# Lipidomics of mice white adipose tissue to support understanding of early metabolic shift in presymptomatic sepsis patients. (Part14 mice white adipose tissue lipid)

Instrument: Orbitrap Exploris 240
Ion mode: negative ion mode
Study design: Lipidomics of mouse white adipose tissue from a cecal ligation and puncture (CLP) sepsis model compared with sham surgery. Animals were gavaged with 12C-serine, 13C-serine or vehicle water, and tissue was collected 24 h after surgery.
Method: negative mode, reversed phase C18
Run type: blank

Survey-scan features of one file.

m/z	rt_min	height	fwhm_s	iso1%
393.172	10.11	3.0e4	18	-
603.810	10.11	2.2e4	5	-
492.898	10.13	3.3e4	100	-
437.815	10.13	2.5e4	9	-
213.870	10.13	2.2e4	8	-
462.879	10.13	2.2e4	8	-
441.892	10.14	2.3e4	22	-
491.360	10.15	2.6e4	22	-
303.913	10.16	5.4e4	2	-
390.873	10.16	5.3e4	5	-
299.919	10.16	4.8e4	3	-
293.885	10.16	4.4e4	5	-
513.169	10.16	3.4e4	50	-
635.760	10.17	2.7e4	18	-
253.773	10.18	2.9e4	11	-
656.808	10.18	2.7e4	7	-
221.851	10.18	2.2e4	28	-
395.909	10.19	2.9e4	67	-
309.174	10.19	2.8e4	58	-
628.806	10.20	3.4e4	114	-
236.759	10.20	2.5e4	16	-
201.071	10.21	5.0e4	11	-
222.985	10.21	3.4e4	61	-
206.966	10.21	3.3e4	21	-
308.936	10.21	3.0e4	9	-
573.789	10.21	3.0e4	15	-
216.780	10.21	2.5e4	15	-
227.494	10.21	2.3e4	37	-
231.878	10.21	2.2e4	11	-
550.799	10.22	4.8e4	34	-
248.849	10.24	2.4e4	18	-
498.848	10.25	5.0e4	19	-
306.919	10.25	2.8e4	55	-
525.866	10.25	2.4e4	22	-
631.818	10.25	2.3e4	9	-
506.132	10.27	2.3e4	64	-
450.845	10.28	2.8e4	9	-
563.833	10.29	2.4e4	15	-
203.060	10.30	2.8e4	12	-
424.911	10.31	5.0e4	25	-
492.831	10.31	2.7e4	22	-
421.842	10.32	4.4e4	9	-
660.825	10.32	2.7e4	12	-
248.849	10.32	2.5e4	38	-
452.845	10.33	3.0e4	20	-
342.825	10.35	2.9e4	55	-
256.940	10.35	2.8e4	5	-
313.856	10.35	2.3e4	18	-
521.847	10.36	3.5e4	7	-
576.802	10.36	2.7e4	29	-
507.800	10.36	2.5e4	9	-
308.935	10.36	2.5e4	13	-
448.100	10.36	2.4e4	42	-
641.777	10.36	2.3e4	8	-
656.808	10.36	2.3e4	5	-
213.870	10.37	3.2e4	16	-
291.200	10.37	2.9e4	32	-
774.808	10.37	2.4e4	13	-
384.875	10.38	2.8e4	34	-
223.848	10.39	2.7e4	30	-
491.829	10.39	2.6e4	5	-
671.797	10.40	2.2e4	15	-
631.818	10.41	2.9e4	20	-
569.846	10.41	2.4e4	23	-
306.859	10.42	2.7e4	11	-
686.774	10.42	2.3e4	34	-
576.176	10.46	2.4e4	7	-
588.820	10.47	3.2e4	51	-
680.757	10.47	2.4e4	9	-
505.802	10.48	3.8e4	56	-
411.881	10.48	2.8e4	24	-
755.762	10.49	2.3e4	13	-
635.759	10.51	2.8e4	16	-
202.940	10.51	2.3e4	39	-
298.156	10.52	2.2e4	40	-
1115.143	10.53	5.0e4	11	-
437.814	10.53	2.3e4	10	-
206.840	10.53	2.2e4	8	-
634.761	10.54	3.0e4	45	-
223.899	10.55	3.3e4	21	-
703.749	10.55	2.3e4	3	-
1025.255	10.56	3.1e4	12	-
281.854	10.56	2.7e4	27	-
353.200	10.56	2.4e4	11	-
1124.171	10.56	2.2e4	5	-
500.141	10.58	2.2e4	7	-
1026.254	10.59	5.0e4	9	66
1098.218	10.59	4.8e4	9	-
246.853	10.59	2.3e4	10	-
469.781	10.60	2.9e4	7	-
331.979	10.60	2.7e4	71	-
389.891	10.61	3.2e4	90	-
204.957	10.61	3.1e4	19	-
1118.140	10.62	3.8e4	9	-
660.825	10.62	2.9e4	9	-
450.845	10.62	2.8e4	38	-
400.783	10.62	2.4e4	19	-
564.829	10.63	2.9e4	32	-
306.859	10.63	2.7e4	16	-
309.895	10.64	2.7e4	27	-
211.949	10.64	2.2e4	6	-
716.776	10.65	2.6e4	5	-
234.912	10.65	2.3e4	16	-
384.875	10.65	2.3e4	29	-
304.903	10.65	2.2e4	4	-
324.882	10.71	2.9e4	24	-
774.809	10.71	2.6e4	44	-
247.983	10.71	2.5e4	47	-
396.891	10.71	2.2e4	7	-
328.881	10.72	2.2e4	41	-
680.757	10.73	2.5e4	35	-
454.135	10.73	2.4e4	28	-
247.840	10.74	3.2e4	15	-
569.846	10.74	2.4e4	17	-
491.359	10.75	2.7e4	62	-
621.788	10.75	2.7e4	11	-
241.883	10.75	2.4e4	47	-
748.744	10.76	2.4e4	20	72
573.790	10.77	3.4e4	33	-
656.808	10.79	2.5e4	5	-
393.172	10.79	2.4e4	23	-
306.919	10.82	2.5e4	19	-
308.936	10.82	2.5e4	22	-
572.791	10.82	2.4e4	12	-
251.787	10.82	2.3e4	11	-
379.156	10.83	2.4e4	50	-
686.774	10.84	2.5e4	11	-
660.825	10.86	3.5e4	39	-
272.959	10.86	2.6e4	7	-
616.840	10.86	2.5e4	6	-
706.821	10.87	5.0e4	69	-
291.884	10.87	3.5e4	10	-
492.830	10.88	2.5e4	19	-
206.966	10.88	2.4e4	7	-
641.776	10.88	2.4e4	10	-
609.826	10.88	2.3e4	3	-
304.903	10.90	2.5e4	4	-
635.759	10.91	3.2e4	28	-
437.814	10.91	2.5e4	15	-
631.818	10.92	3.7e4	19	-
381.859	10.94	2.7e4	26	-
262.892	10.94	2.3e4	26	-
544.184	10.95	2.6e4	21	-
251.787	10.95	2.2e4	18	-
306.909	10.96	2.5e4	6	-
207.830	10.96	2.3e4	4	-
243.947	10.96	2.2e4	20	-
305.215	10.97	2.3e4	6	-
238.858	10.98	3.1e4	66	-
563.833	10.98	2.2e4	9	-
293.884	10.99	3.6e4	24	-
622.857	10.99	3.2e4	48	-
361.889	10.99	3.1e4	26	-
246.965	10.99	2.4e4	12	-
305.900	11.01	3.0e4	6	-
525.866	11.01	2.6e4	12	-
755.761	11.02	2.9e4	14	-
304.940	11.02	2.9e4	80	-
236.759	11.02	2.9e4	29	-
462.879	11.02	2.7e4	45	-
436.817	11.02	2.3e4	30	-
201.941	11.03	2.2e4	10	-
238.932	11.04	2.3e4	9	-
686.773	11.05	2.7e4	11	-
576.802	11.06	2.8e4	27	-
443.831	11.06	2.8e4	91	-
258.916	11.07	2.9e4	22	-
458.129	11.08	2.3e4	5	-
644.790	11.11	2.5e4	5	-
492.830	11.12	3.0e4	16	-
248.849	11.12	2.2e4	9	-
206.966	11.13	2.5e4	11	-
320.875	11.13	2.3e4	32	-
544.184	11.13	2.3e4	7	-
304.903	11.13	2.2e4	5	-
272.959	11.14	2.8e4	30	-
324.882	11.14	2.4e4	20	-
314.735	11.15	2.2e4	21	-
551.800	11.16	3.9e4	25	-
520.832	11.17	3.5e4	42	-
306.919	11.18	2.5e4	18	-
491.829	11.18	2.4e4	24	-
576.175	11.18	2.4e4	9	-
417.078	11.19	2.3e4	9	-
436.877	11.20	2.6e4	20	-
582.815	11.20	2.4e4	7	-
437.814	11.20	2.3e4	5	-
254.924	11.20	2.3e4	9	-
722.795	11.22	3.4e4	86	-
457.879	11.23	3.6e4	13	-
379.156	11.23	2.8e4	6	-
342.825	11.23	2.6e4	16	-
526.849	11.23	2.6e4	18	-
603.810	11.23	2.3e4	38	-
393.171	11.24	2.5e4	27	-
229.882	11.24	2.2e4	16	-
569.846	11.25	2.3e4	7	-
437.848	11.25	2.2e4	5	-
448.100	11.25	2.2e4	8	-
291.200	11.26	2.9e4	55	-
